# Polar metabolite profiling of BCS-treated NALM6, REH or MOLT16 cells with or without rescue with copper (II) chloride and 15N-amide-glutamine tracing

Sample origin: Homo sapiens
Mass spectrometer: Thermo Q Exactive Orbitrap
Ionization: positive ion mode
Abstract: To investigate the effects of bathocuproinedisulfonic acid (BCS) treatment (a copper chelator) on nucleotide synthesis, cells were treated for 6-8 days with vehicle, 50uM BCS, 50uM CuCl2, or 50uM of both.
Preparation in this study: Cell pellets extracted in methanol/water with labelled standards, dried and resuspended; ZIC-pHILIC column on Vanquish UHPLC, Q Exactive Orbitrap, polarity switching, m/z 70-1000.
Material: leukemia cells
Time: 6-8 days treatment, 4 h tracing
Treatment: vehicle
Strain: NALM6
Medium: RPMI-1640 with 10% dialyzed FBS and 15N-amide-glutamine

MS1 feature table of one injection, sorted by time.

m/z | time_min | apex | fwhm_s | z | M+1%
436.107 | 10.39 | 8.0e4 | 15 | - | -
118.050 | 10.39 | 7.6e4 | 50 | - | -
371.059 | 10.39 | 7.5e4 | 9 | - | -
351.046 | 10.39 | 7.5e4 | 10 | - | -
307.065 | 10.39 | 7.4e4 | 12 | - | -
287.086 | 10.39 | 7.1e4 | 19 | - | -
467.008 | 10.39 | 6.7e4 | 13 | - | -
301.066 | 10.39 | 6.6e4 | 12 | - | -
290.267 | 10.39 | 6.5e4 | 33 | - | -
157.061 | 10.39 | 6.0e4 | 31 | - | -
197.056 | 10.39 | 5.8e4 | 12 | - | -
243.049 | 10.39 | 5.8e4 | 21 | - | -
332.044 | 10.39 | 5.6e4 | 12 | - | -
249.071 | 10.39 | 5.5e4 | 21 | - | -
348.069 | 10.39 | 5.5e4 | 16 | - | -
113.043 | 10.39 | 5.3e4 | 15 | - | -
384.075 | 10.42 | 7.0e5 | 7 | - | -
365.081 | 10.42 | 6.1e5 | 30 | 1 | 18
366.064 | 10.42 | 4.5e5 | 21 | - | -
251.087 | 10.42 | 4.2e5 | 7 | - | -
303.081 | 10.42 | 4.1e5 | 30 | - | -
295.112 | 10.42 | 3.5e5 | 6 | - | -
239.066 | 10.42 | 2.9e5 | 34 | - | -
203.067 | 10.42 | 2.8e5 | 37 | - | -
164.103 | 10.42 | 2.6e5 | 28 | - | -
214.071 | 10.42 | 1.6e5 | 36 | - | -
322.095 | 10.42 | 1.4e5 | 28 | - | -
102.128 | 10.42 | 1.3e5 | 37 | - | -
297.099 | 10.42 | 1.0e5 | 28 | - | -
401.102 | 10.42 | 8.7e4 | 18 | - | -
223.092 | 10.42 | 6.7e4 | 30 | - | -
104.107 | 10.44 | 6.8e5 | 27 | - | -
140.034 | 10.46 | 9.8e4 | 19 | - | -
224.055 | 10.46 | 8.6e4 | 36 | - | -
236.102 | 10.46 | 7.2e4 | 7 | - | -
226.056 | 10.49 | 4.6e5 | 12 | - | -
168.029 | 10.49 | 3.4e5 | 11 | - | -
158.045 | 10.49 | 2.4e5 | 21 | - | -
221.077 | 10.49 | 2.3e5 | 27 | - | -
444.077 | 10.49 | 1.7e5 | 14 | - | -
186.040 | 10.49 | 1.6e5 | 14 | - | -
262.102 | 10.49 | 1.5e5 | 27 | - | -
273.071 | 10.49 | 1.3e5 | 21 | - | -
426.067 | 10.49 | 9.6e4 | 9 | - | -
247.055 | 10.49 | 7.5e4 | 22 | - | -
268.102 | 10.49 | 6.9e4 | 18 | - | -
316.064 | 10.49 | 6.0e4 | 16 | - | -
383.091 | 10.51 | 9.8e4 | 28 | - | -
367.068 | 10.51 | 7.4e4 | 16 | - | -
288.070 | 10.57 | 2.6e5 | 15 | - | -
359.068 | 10.57 | 1.2e5 | 12 | - | -
449.033 | 10.57 | 1.1e5 | 12 | - | -
439.019 | 10.57 | 8.9e4 | 11 | - | -
461.014 | 10.57 | 8.7e4 | 11 | - | -
492.007 | 10.57 | 6.1e4 | 11 | - | -
414.075 | 10.57 | 5.9e4 | 11 | - | -
337.086 | 10.59 | 4.3e5 | 17 | 1 | 11
244.044 | 10.59 | 1.4e5 | 18 | - | -
149.082 | 10.59 | 9.9e4 | 23 | - | -
134.118 | 10.59 | 8.3e4 | 22 | - | -
353.106 | 10.59 | 8.1e4 | 55 | - | -
181.061 | 10.59 | 5.4e4 | 27 | - | -
339.101 | 10.62 | 3.0e5 | 30 | - | -
99.079 | 10.62 | 1.4e5 | 9 | - | -
100.063 | 10.62 | 9.1e4 | 12 | - | -
202.071 | 10.62 | 7.1e4 | 48 | - | -
365.117 | 10.64 | 5.6e4 | 30 | - | -
335.072 | 10.67 | 4.5e5 | 9 | - | -
264.070 | 10.67 | 2.9e5 | 24 | - | -
209.003 | 10.67 | 2.6e5 | 11 | - | -
390.063 | 10.67 | 2.2e5 | 17 | - | -
332.059 | 10.67 | 2.1e5 | 25 | - | -
347.057 | 10.67 | 1.8e5 | 18 | - | -
333.104 | 10.67 | 1.5e5 | 9 | - | -
248.087 | 10.67 | 1.5e5 | 18 | - | -
201.051 | 10.67 | 1.1e5 | 11 | - | -
868.132 | 10.67 | 1.1e5 | 9 | - | -
246.060 | 10.67 | 1.0e5 | 18 | - | -
375.088 | 10.67 | 9.3e4 | 34 | - | -
344.057 | 10.67 | 9.2e4 | 33 | - | -
371.128 | 10.67 | 9.0e4 | 17 | - | -
357.054 | 10.67 | 8.4e4 | 7 | - | -
261.060 | 10.67 | 7.7e4 | 31 | - | -
312.091 | 10.67 | 7.3e4 | 21 | - | -
283.018 | 10.67 | 6.8e4 | 9 | - | -
384.294 | 10.67 | 5.5e4 | 17 | - | -
85.076 | 10.69 | 2.0e5 | 15 | - | -
97.076 | 10.74 | 3.2e5 | 8 | - | -
112.087 | 10.74 | 2.6e5 | 9 | - | -
430.090 | 10.74 | 8.1e4 | 17 | - | -
102.067 | 10.74 | 7.9e4 | 12 | - | -
126.103 | 10.74 | 7.7e4 | 18 | - | -
294.128 | 10.74 | 6.6e4 | 18 | - | -
390.102 | 10.77 | 1.3e5 | 17 | - | -
457.303 | 10.77 | 1.0e5 | 73 | - | -
518.257 | 10.77 | 6.7e4 | 12 | - | -
340.026 | 10.77 | 5.7e4 | 29 | - | -
319.075 | 10.79 | 5.9e5 | 23 | 1 | 15
257.076 | 10.79 | 4.2e5 | 31 | - | -
232.081 | 10.79 | 4.2e5 | 30 | - | -
249.107 | 10.79 | 4.1e5 | 21 | - | -
213.087 | 10.79 | 2.8e5 | 21 | - | -
295.076 | 10.79 | 2.1e5 | 12 | - | -
223.075 | 10.79 | 2.1e5 | 8 | - | -
232.042 | 10.79 | 2.1e5 | 14 | - | -
185.092 | 10.79 | 1.8e5 | 24 | - | -
184.067 | 10.79 | 1.7e5 | 11 | - | -
87.092 | 10.79 | 1.7e5 | 18 | - | -
195.077 | 10.79 | 1.7e5 | 24 | - | -
203.053 | 10.79 | 1.4e5 | 11 | - | -
415.097 | 10.79 | 1.4e5 | 17 | - | -
364.097 | 10.79 | 1.4e5 | 28 | - | -
259.092 | 10.79 | 1.2e5 | 23 | - | -
203.103 | 10.79 | 1.2e5 | 6 | - | -
405.112 | 10.79 | 1.2e5 | 6 | - | -
343.112 | 10.79 | 1.1e5 | 6 | - | -
214.032 | 10.79 | 9.4e4 | 17 | - | -
407.128 | 10.79 | 9.4e4 | 17 | - | -
219.097 | 10.79 | 9.0e4 | 8 | - | -
148.067 | 10.79 | 8.7e4 | 12 | - | -
317.046 | 10.79 | 8.3e4 | 14 | - | -
127.087 | 10.79 | 8.2e4 | 14 | - | -
274.102 | 10.79 | 7.8e4 | 14 | - | -
201.087 | 10.79 | 7.5e4 | 26 | - | -
361.122 | 10.79 | 7.2e4 | 14 | - | -
599.003 | 10.79 | 7.2e4 | 21 | - | -
95.060 | 10.79 | 7.1e4 | 15 | - | -
216.086 | 10.79 | 7.0e4 | 33 | - | -
300.068 | 10.79 | 6.9e4 | 24 | - | -
467.113 | 10.79 | 6.7e4 | 15 | - | -
230.113 | 10.79 | 6.6e4 | 12 | - | -
72.081 | 10.79 | 6.3e4 | 11 | - | -
173.092 | 10.79 | 6.2e4 | 8 | - | -
469.129 | 10.79 | 5.8e4 | 28 | - | -
115.050 | 10.79 | 5.8e4 | 14 | - | -
163.072 | 10.79 | 5.7e4 | 20 | - | -
157.134 | 10.79 | 5.7e4 | 24 | - | -
276.118 | 10.79 | 5.2e4 | 14 | - | -
153.077 | 10.84 | 2.1e5 | 11 | - | -
125.084 | 10.84 | 1.4e5 | 24 | - | -
178.109 | 10.84 | 1.2e5 | 12 | - | -
166.109 | 10.84 | 6.7e4 | 23 | - | -
302.242 | 10.87 | 8.1e4 | 14 | - | -
347.070 | 10.89 | 6.3e5 | 12 | 1 | 14
230.027 | 10.89 | 6.2e5 | 17 | - | -
489.085 | 10.89 | 6.1e5 | 11 | 1 | 18
277.054 | 10.89 | 3.3e5 | 15 | - | -
369.052 | 10.89 | 2.9e5 | 12 | - | -
598.000 | 10.89 | 2.8e5 | 12 | - | -
484.129 | 10.89 | 2.8e5 | 18 | 1 | 21
299.036 | 10.89 | 2.1e5 | 11 | - | -
342.041 | 10.89 | 1.7e5 | 20 | - | -
360.053 | 10.89 | 1.5e5 | 20 | - | -
345.041 | 10.89 | 1.2e5 | 12 | - | -
289.066 | 10.89 | 1.2e5 | 6 | - | -
150.998 | 10.89 | 9.9e4 | 6 | - | -
164.085 | 10.89 | 9.3e4 | 30 | - | -
161.056 | 10.89 | 9.2e4 | 21 | - | -
276.154 | 10.89 | 9.0e4 | 8 | - | -
322.111 | 10.89 | 8.3e4 | 15 | - | -
448.107 | 10.89 | 8.2e4 | 6 | - | -
279.081 | 10.89 | 8.0e4 | 23 | - | -
142.948 | 10.89 | 7.9e4 | 12 | - | -
358.075 | 10.89 | 7.1e4 | 6 | - | -
246.000 | 10.89 | 6.5e4 | 17 | - | -
500.023 | 10.89 | 6.0e4 | 6 | - | -
467.100 | 10.89 | 5.8e4 | 9 | - | -
273.036 | 10.97 | 1.0e5 | 14 | - | -
385.036 | 10.99 | 1.1e5 | 14 | - | -
252.992 | 11.02 | 3.1e5 | 9 | - | -
482.996 | 11.02 | 7.4e4 | 12 | - | -
272.076 | 11.02 | 5.7e4 | 24 | - | -
174.040 | 11.04 | 6.5e5 | 15 | - | -
158.154 | 11.04 | 6.1e5 | 153 | 1 | 11
322.075 | 11.04 | 5.8e5 | 10 | - | -
304.065 | 11.04 | 5.7e5 | 12 | 1 | 11
171.113 | 11.04 | 5.6e5 | 225 | - | -
294.081 | 11.04 | 5.0e5 | 9 | - | -
277.101 | 11.04 | 5.0e5 | 11 | - | -
303.081 | 11.04 | 4.8e5 | 12 | - | -
257.076 | 11.04 | 4.8e5 | 6 | - | -
232.081 | 11.04 | 4.4e5 | 6 | - | -
319.075 | 11.04 | 4.3e5 | 6 | - | -
275.086 | 11.04 | 4.2e5 | 6 | - | -
236.076 | 11.04 | 3.9e5 | 11 | - | -
320.059 | 11.04 | 3.8e5 | 15 | - | -
260.075 | 11.04 | 3.8e5 | 12 | - | -
337.086 | 11.04 | 3.8e5 | 12 | - | -
132.077 | 11.04 | 3.6e5 | 8 | - | -
167.074 | 11.04 | 3.5e5 | 13 | - | -
249.107 | 11.04 | 3.4e5 | 11 | - | -
505.070 | 11.04 | 3.4e5 | 6 | - | -
324.091 | 11.04 | 3.4e5 | 8 | - | -
363.054 | 11.04 | 3.2e5 | 12 | - | -
167.082 | 11.04 | 3.2e5 | 66 | - | -
296.130 | 11.04 | 3.1e5 | 250 | - | -
276.070 | 11.04 | 2.9e5 | 9 | - | -
420.331 | 11.04 | 2.9e5 | 394 | - | -
308.096 | 11.04 | 2.9e5 | 15 | - | -
239.066 | 11.04 | 2.8e5 | 8 | - | -
293.097 | 11.04 | 2.8e5 | 6 | - | -
339.101 | 11.04 | 2.7e5 | 8 | - | -
205.082 | 11.04 | 2.5e5 | 15 | - | -
437.091 | 11.04 | 2.5e5 | 15 | - | -
213.087 | 11.04 | 2.5e5 | 6 | - | -
214.090 | 11.04 | 2.4e5 | 241 | - | -
203.067 | 11.04 | 2.3e5 | 6 | - | -
185.092 | 11.04 | 2.2e5 | 6 | - | -
590.040 | 11.04 | 2.1e5 | 18 | - | -
125.000 | 11.04 | 2.1e5 | 12 | - | -
306.080 | 11.04 | 2.1e5 | 15 | - | -
242.065 | 11.04 | 2.0e5 | 6 | - | -
239.148 | 11.04 | 1.9e5 | 506 | - | -
274.055 | 11.04 | 1.8e5 | 12 | - | -
233.076 | 11.04 | 1.8e5 | 6 | - | -
195.077 | 11.04 | 1.8e5 | 6 | - | -
214.071 | 11.04 | 1.7e5 | 6 | - | -
397.163 | 11.04 | 1.6e5 | 52 | - | -
258.060 | 11.04 | 1.6e5 | 28 | - | -
282.081 | 11.04 | 1.6e5 | 9 | - | -
364.097 | 11.04 | 1.5e5 | 11 | - | -
173.201 | 11.04 | 1.5e5 | 254 | - | -
721.503 | 11.04 | 1.4e5 | 31 | - | -
310.076 | 11.04 | 1.4e5 | 57 | - | -
129.066 | 11.04 | 1.3e5 | 8 | - | -
444.077 | 11.04 | 1.2e5 | 8 | - | -
209.077 | 11.04 | 1.2e5 | 13 | - | -
408.112 | 11.04 | 1.2e5 | 12 | - | -
410.120 | 11.04 | 1.2e5 | 12 | - | -
349.086 | 11.04 | 1.2e5 | 14 | - | -
189.196 | 11.04 | 1.2e5 | 355 | - | -
220.081 | 11.04 | 1.1e5 | 9 | - | -
426.067 | 11.04 | 1.1e5 | 9 | - | -
451.118 | 11.04 | 1.1e5 | 12 | - | -
190.108 | 11.04 | 1.1e5 | 172 | - | -
367.096 | 11.04 | 1.1e5 | 21 | - | -
285.070 | 11.04 | 1.1e5 | 12 | - | -
150.128 | 11.04 | 1.0e5 | 184 | - | -
335.059 | 11.04 | 1.0e5 | 13 | - | -
265.102 | 11.04 | 1.0e5 | 15 | - | -
760.578 | 11.04 | 1.0e5 | 15 | - | -
143.045 | 11.04 | 1.0e5 | 15 | - | -
130.159 | 11.04 | 1.0e5 | 11 | - | -
346.075 | 11.04 | 1.0e5 | 29 | - | -
196.061 | 11.04 | 1.0e5 | 23 | - | -
137.071 | 11.04 | 9.6e4 | 76 | - | -
460.203 | 11.04 | 9.4e4 | 222 | - | -
178.123 | 11.04 | 9.1e4 | 61 | - | -
200.056 | 11.04 | 8.2e4 | 29 | - | -
167.034 | 11.04 | 8.0e4 | 15 | - | -
436.107 | 11.04 | 7.8e4 | 42 | - | -
219.057 | 11.04 | 7.5e4 | 89 | - | -
472.128 | 11.04 | 7.5e4 | 26 | - | -
228.050 | 11.04 | 7.3e4 | 10 | - | -
312.091 | 11.04 | 7.1e4 | 8 | - | -
342.101 | 11.04 | 7.1e4 | 12 | - | -
589.043 | 11.04 | 7.1e4 | 12 | - | -
663.452 | 11.04 | 7.1e4 | 172 | - | -
259.055 | 11.04 | 6.8e4 | 46 | - | -
363.102 | 11.04 | 6.8e4 | 11 | - | -
229.044 | 11.04 | 6.6e4 | 12 | - | -
421.107 | 11.04 | 6.5e4 | 24 | - | -
448.120 | 11.04 | 6.2e4 | 13 | - | -
144.138 | 11.04 | 6.1e4 | 27 | - | -
224.055 | 11.04 | 6.1e4 | 9 | - | -
243.060 | 11.04 | 5.9e4 | 11 | - | -
184.181 | 11.04 | 5.9e4 | 39 | - | -
312.113 | 11.04 | 5.5e4 | 29 | - | -
351.074 | 11.04 | 5.3e4 | 12 | - | -
584.087 | 11.07 | 5.4e5 | 16 | - | -
423.032 | 11.07 | 4.7e5 | 21 | 1 | 11
366.101 | 11.07 | 4.2e5 | 13 | - | -
627.946 | 11.07 | 3.0e5 | 16 | 1 | 27
275.039 | 11.07 | 2.5e5 | 16 | - | -
422.034 | 11.07 | 1.9e5 | 20 | - | -
184.067 | 11.07 | 1.8e5 | 13 | - | -
313.065 | 11.07 | 1.2e5 | 12 | - | -
194.085 | 11.07 | 1.1e5 | 63 | - | -
218.066 | 11.07 | 1.1e5 | 37 | - | -
191.019 | 11.07 | 1.1e5 | 16 | - | -
568.058 | 11.07 | 1.0e5 | 13 | - | -
116.034 | 11.07 | 9.8e4 | 51 | - | -
184.062 | 11.07 | 9.4e4 | 17 | - | -
331.075 | 11.07 | 8.2e4 | 15 | - | -
254.086 | 11.07 | 8.1e4 | 39 | - | -
279.070 | 11.07 | 7.5e4 | 89 | - | -
259.044 | 11.07 | 6.6e4 | 11 | - | -
181.090 | 11.07 | 6.5e4 | 14 | - | -
283.077 | 11.07 | 6.3e4 | 13 | - | -
242.175 | 11.07 | 6.0e4 | 14 | - | -
746.096 | 11.09 | 1.5e5 | 10 | - | -
97.029 | 11.09 | 1.4e5 | 18 | - | -
563.915 | 11.09 | 1.2e5 | 19 | - | -
405.008 | 11.12 | 6.6e5 | 18 | - | -
573.993 | 11.12 | 4.7e5 | 18 | - | -
589.008 | 11.12 | 3.8e5 | 21 | - | -
574.989 | 11.12 | 2.4e5 | 19 | - | -
97.027 | 11.12 | 9.6e4 | 19 | - | -
604.943 | 11.12 | 8.4e4 | 9 | - | -
602.948 | 11.12 | 7.6e4 | 9 | - | -
734.059 | 11.12 | 6.9e4 | 12 | - | -
82.220 | 11.12 | 6.8e4 | 9 | - | -
571.998 | 11.14 | 4.5e5 | 19 | - | -
104.071 | 11.14 | 4.4e5 | 12 | - | -
512.001 | 11.14 | 3.3e5 | 21 | - | -
100.112 | 11.14 | 2.8e5 | 23 | - | -
180.050 | 11.14 | 2.0e5 | 12 | - | -
165.051 | 11.14 | 1.6e5 | 22 | - | -
548.994 | 11.14 | 1.3e5 | 22 | - | -
222.061 | 11.14 | 1.2e5 | 13 | - | -
143.154 | 11.14 | 1.2e5 | 7 | - | -
547.001 | 11.14 | 1.2e5 | 19 | - | -
200.041 | 11.14 | 1.1e5 | 16 | - | -
97.991 | 11.14 | 1.1e5 | 10 | - | -
216.018 | 11.14 | 7.4e4 | 10 | - | -
88.112 | 11.14 | 6.6e4 | 16 | - | -
191.066 | 11.17 | 6.7e5 | 19 | - | -
139.018 | 11.17 | 2.3e5 | 6 | - | -
508.033 | 11.17 | 8.8e4 | 9 | - | -
461.103 | 11.17 | 6.1e4 | 10 | - | -
241.067 | 11.17 | 6.0e4 | 7 | - | -
155.034 | 11.22 | 6.0e4 | 15 | - | -
427.986 | 11.22 | 5.4e4 | 21 | - | -
533.964 | 11.24 | 4.8e5 | 18 | - | -
591.003 | 11.24 | 3.8e5 | 18 | 1 | 29
761.963 | 11.24 | 2.2e5 | 27 | 1 | 27
759.969 | 11.24 | 1.9e5 | 19 | 1 | 35
252.071 | 11.24 | 1.5e5 | 21 | - | -
551.954 | 11.24 | 1.3e5 | 11 | - | -
303.046 | 11.24 | 1.2e5 | 24 | - | -
753.964 | 11.24 | 1.2e5 | 12 | - | -
553.944 | 11.24 | 1.1e5 | 27 | - | -
184.082 | 11.24 | 1.1e5 | 19 | - | -
268.065 | 11.24 | 1.1e5 | 13 | - | -
476.102 | 11.24 | 9.0e4 | 28 | - | -
567.968 | 11.24 | 8.7e4 | 25 | - | -
562.918 | 11.24 | 8.4e4 | 16 | - | -
755.958 | 11.24 | 7.6e4 | 21 | - | -
560.923 | 11.24 | 7.5e4 | 15 | - | -
569.962 | 11.24 | 7.5e4 | 27 | - | -
603.946 | 11.24 | 5.8e4 | 10 | - | -
367.054 | 11.24 | 5.8e4 | 8 | - | -
280.065 | 11.27 | 2.3e5 | 18 | - | -
277.065 | 11.27 | 1.7e5 | 31 | - | -
137.059 | 11.27 | 1.7e5 | 36 | - | -
261.060 | 11.27 | 1.4e5 | 37 | - | -
287.038 | 11.27 | 1.1e5 | 21 | - | -
305.049 | 11.27 | 1.1e5 | 22 | - | -
348.091 | 11.27 | 1.0e5 | 36 | - | -
338.340 | 11.27 | 7.9e4 | 168 | - | -
180.045 | 11.27 | 7.8e4 | 25 | - | -
443.066 | 11.27 | 7.5e4 | 31 | - | -
315.081 | 11.27 | 7.0e4 | 31 | - | -
333.092 | 11.27 | 6.7e4 | 10 | - | -
104.071 | 11.29 | 3.8e5 | 51 | - | -
133.061 | 11.29 | 2.3e5 | 42 | - | -
160.133 | 11.29 | 6.7e4 | 216 | - | -
93.021 | 11.29 | 6.6e4 | 31 | - | -
381.080 | 11.29 | 6.5e4 | 16 | - | -
256.175 | 11.29 | 5.9e4 | 14 | - | -
281.098 | 11.29 | 5.4e4 | 25 | - | -
280.135 | 11.32 | 3.9e5 | 251 | 1 | 16
251.087 | 11.32 | 3.1e5 | 22 | - | -
382.077 | 11.32 | 2.6e5 | 21 | - | -
438.123 | 11.32 | 1.3e5 | 16 | - | -
184.067 | 11.32 | 1.2e5 | 18 | - | -
128.071 | 11.32 | 1.0e5 | 75 | - | -
138.092 | 11.32 | 1.0e5 | 474 | - | -
164.128 | 11.32 | 7.4e4 | 25 | - | -
268.081 | 11.32 | 6.6e4 | 9 | - | -
302.048 | 11.32 | 6.4e4 | 34 | - | -
270.147 | 11.32 | 5.9e4 | 18 | - | -
96.044 | 11.32 | 5.8e4 | 12 | - | -
317.060 | 11.32 | 5.7e4 | 12 | - | -
284.293 | 11.32 | 5.6e4 | 46 | - | -
335.071 | 11.34 | 1.3e5 | 16 | - | -
160.037 | 11.37 | 1.0e5 | 12 | - | -
202.181 | 11.37 | 6.7e4 | 515 | - | -
363.066 | 11.37 | 6.1e4 | 12 | - | -
100.076 | 11.37 | 6.0e4 | 352 | - | -
177.051 | 11.37 | 5.4e4 | 10 | - | -
178.048 | 11.39 | 6.3e5 | 12 | - | -
321.091 | 11.39 | 4.0e5 | 12 | - | -
200.030 | 11.39 | 3.3e5 | 12 | - | -
319.112 | 11.39 | 1.7e5 | 16 | - | -
308.060 | 11.39 | 1.4e5 | 16 | - | -
234.041 | 11.39 | 1.2e5 | 42 | - | -
744.080 | 11.39 | 1.0e5 | 13 | - | -
181.025 | 11.39 | 9.4e4 | 9 | - | -
88.039 | 11.39 | 9.2e4 | 18 | - | -
424.108 | 11.39 | 8.6e4 | 30 | - | -
206.055 | 11.39 | 7.0e4 | 48 | - | -
199.035 | 11.39 | 6.3e4 | 10 | - | -
172.116 | 11.39 | 5.5e4 | 39 | - | -
211.169 | 11.39 | 5.4e4 | 250 | - | -
244.190 | 11.42 | 5.8e5 | 467 | - | -
442.062 | 11.42 | 5.3e5 | 39 | - | -
229.045 | 11.42 | 3.2e5 | 40 | - | -
447.018 | 11.42 | 2.9e5 | 28 | - | -
314.107 | 11.42 | 2.0e5 | 25 | - | -
